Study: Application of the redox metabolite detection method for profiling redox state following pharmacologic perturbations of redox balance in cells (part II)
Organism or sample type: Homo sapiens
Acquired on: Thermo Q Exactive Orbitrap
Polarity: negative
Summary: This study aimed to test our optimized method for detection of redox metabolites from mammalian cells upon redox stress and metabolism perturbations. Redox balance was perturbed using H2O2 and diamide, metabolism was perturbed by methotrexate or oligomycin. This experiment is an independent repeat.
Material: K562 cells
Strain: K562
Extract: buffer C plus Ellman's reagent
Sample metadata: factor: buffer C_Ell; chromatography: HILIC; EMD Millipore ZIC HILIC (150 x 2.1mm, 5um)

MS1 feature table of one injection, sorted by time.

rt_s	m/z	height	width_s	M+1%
417	395.002	6.9e4	14	-
417	460.901	6.2e4	23	12
417	117.069	5.8e4	11	-
419	304.068	1.9e5	15	14
419	122.968	1.1e5	50	-
420	325.043	7.0e4	9	-
421	213.002	1.3e5	26	-
421	387.019	1.1e5	23	-
421	129.024	6.0e4	11	-
423	173.057	1.7e5	15	-
423	405.030	1.6e5	15	17
423	188.940	1.0e5	37	-
423	343.029	7.8e4	16	-
423	191.011	7.3e4	17	-
423	252.994	6.2e4	11	-
423	168.050	5.9e4	96	-
426	289.029	9.8e5	16	13
426	91.022	9.0e5	15	3
426	115.004	4.7e5	17	-
426	334.023	4.1e5	16	-
426	187.098	2.2e5	17	-
426	245.039	1.2e5	23	7
426	206.047	5.8e4	33	-
427	369.008	7.5e4	31	-
428	242.028	1.0e6	16	13
428	355.002	1.6e5	14	13
428	193.024	1.4e5	76	-
428	129.014	6.6e4	20	-
428	525.046	6.4e4	16	32
430	233.031	1.2e5	16	-
430	392.074	6.0e4	13	-
432	130.023	5.3e5	93	18
432	194.991	1.7e5	46	-
432	115.053	9.8e4	13	-
432	114.051	7.8e4	13	-
432	294.180	6.9e4	38	-
432	373.023	6.6e4	17	-
432	260.013	5.7e4	11	-
432	394.993	5.7e4	15	-
433	391.572	1.7e5	15	-
434	112.988	4.4e5	11	-
434	120.070	4.1e5	13	-
434	784.155	3.8e5	19	32
434	100.986	2.9e5	111	-
434	208.986	1.7e5	19	-
434	171.067	8.8e4	17	-
434	228.000	7.3e4	16	-
434	485.204	7.3e4	12	-
434	86.033	5.8e4	26	-
434	288.918	5.7e4	33	-
434	251.017	5.7e4	35	-
434	137.987	5.6e4	24	-
435	288.073	6.4e4	12	-
436	114.052	2.2e5	11	-
436	429.152	2.1e5	22	-
436	239.140	1.5e5	24	-
436	187.109	1.4e5	13	-
436	114.059	1.1e5	13	-
436	411.142	9.0e4	12	-
436	114.062	8.8e4	11	-
436	238.128	8.4e4	59	-
436	250.145	7.2e4	88	-
436	226.072	6.4e4	10	-
439	365.037	3.1e5	53	-
439	80.965	2.4e5	119	-
439	172.025	7.9e4	54	-
439	308.013	7.3e4	23	-
439	338.027	7.2e4	23	-
439	398.048	6.4e4	22	-
439	88.988	5.6e4	80	-
440	573.117	3.4e5	14	29
440	265.057	9.7e4	12	-
441	130.087	6.6e5	69	-
441	145.014	3.8e5	65	-
441	105.046	6.9e4	33	-
441	185.082	6.4e4	96	-
442	376.066	2.9e5	17	21
443	111.009	8.6e5	37	-
443	383.048	7.0e5	82	16
443	275.041	2.5e5	15	15
443	286.054	2.3e5	14	28
443	180.075	1.2e5	13	-
443	300.026	8.8e4	15	-
443	174.041	7.4e4	33	-
443	574.003	7.2e4	10	-
443	320.076	7.2e4	13	-
443	243.051	7.0e4	7	-
443	292.083	7.0e4	11	-
443	587.183	6.9e4	9	-
443	302.065	6.8e4	12	-
443	212.076	6.5e4	24	-
443	218.023	6.4e4	19	-
443	138.968	6.4e4	13	-
443	608.162	6.3e4	12	45
443	201.041	6.1e4	11	-
443	421.080	6.0e4	13	-
443	453.165	6.0e4	12	-
443	157.051	5.8e4	19	-
443	342.095	5.6e4	14	-
444	351.075	4.8e5	11	13
444	391.155	2.3e5	14	18
445	99.009	7.7e5	19	-
445	354.084	6.9e5	12	15
445	372.095	5.3e5	11	15
445	405.105	4.5e5	14	24
445	168.078	3.7e5	15	-
445	246.062	3.5e5	15	10
445	186.087	3.4e5	15	-
445	229.959	2.4e5	19	11
445	163.040	2.1e5	15	-
445	394.076	2.0e5	13	-
445	185.969	1.8e5	17	-
445	215.020	1.5e5	13	-
445	370.946	1.5e5	12	-
445	311.116	1.3e5	8	-
445	350.078	1.1e5	10	-
445	344.986	1.1e5	12	6
445	332.136	8.9e4	9	-
445	399.098	8.9e4	9	27
445	317.975	8.7e4	10	-
445	300.040	8.5e4	14	-
445	421.117	8.3e4	9	-
445	236.024	7.8e4	16	-
445	360.105	7.8e4	12	-
445	350.090	7.3e4	13	-
445	124.988	6.9e4	35	-
445	265.044	6.5e4	10	-
445	119.050	6.4e4	17	-
445	594.212	6.3e4	14	14
445	371.134	5.8e4	8	-
446	586.181	1.6e5	9	-
447	265.074	4.1e5	7	9
447	204.088	4.1e5	13	-
447	171.030	3.5e5	17	-
447	242.041	2.1e5	22	15
447	332.076	1.5e5	18	-
447	189.077	1.2e5	15	-
447	355.053	1.1e5	23	-
447	264.078	1.1e5	8	-
447	180.058	1.0e5	9	-
447	371.110	7.6e4	12	-
447	427.087	7.5e4	16	-
447	293.052	7.0e4	15	-
447	189.091	6.8e4	15	-
447	152.036	5.8e4	74	-
447	356.037	5.6e4	19	-
448	305.033	9.4e4	12	-
449	158.003	1.1e5	15	-
449	392.061	7.6e4	15	-
449	309.101	6.3e4	10	-
452	297.047	6.0e5	14	12
452	219.032	4.0e5	11	9
452	218.036	1.0e5	11	-
453	341.073	4.0e5	13	13
453	393.093	7.2e4	17	9
454	279.036	1.9e5	12	-
454	212.024	1.3e5	15	-
454	374.997	1.3e5	13	16
456	112.988	4.7e5	9	-
456	130.051	7.3e4	100	-
456	156.943	5.8e4	17	-
457	323.063	1.5e5	21	19
458	91.022	8.5e5	11	-
458	112.052	1.6e5	113	-
458	188.940	8.3e4	17	-
458	177.041	6.7e4	50	-
460	166.054	9.6e5	43	-
460	364.053	1.8e5	33	-
460	283.069	1.2e5	15	-
460	152.981	1.1e5	46	-
460	114.020	5.8e4	96	-
462	347.026	1.0e6	68	14
462	112.988	4.3e5	37	-
462	222.099	2.9e5	11	-
462	118.015	6.9e4	56	-
464	233.031	1.4e5	15	-
465	71.014	8.1e5	13	-
465	259.005	6.3e5	10	6
465	151.997	8.6e4	13	-
465	293.069	7.4e4	20	-
465	351.142	6.0e4	15	-
467	99.009	6.8e5	20	-
467	227.079	5.8e4	11	-
469	113.024	1.0e6	9	-
469	130.015	9.0e5	17	-
469	264.055	1.2e5	11	-
469	255.032	8.4e4	15	-
469	159.067	8.0e4	17	-
469	110.025	7.7e4	109	-
469	135.045	6.4e4	41	-
470	383.115	2.5e5	13	19
470	257.031	1.3e5	12	-
471	403.557	9.0e5	13	24
471	173.093	8.0e5	15	7
471	366.110	7.2e5	14	-
471	808.124	5.8e5	15	28
471	136.033	5.3e5	7	-
471	254.698	4.7e5	11	-
471	379.070	3.7e5	22	13
471	353.073	3.6e5	15	10
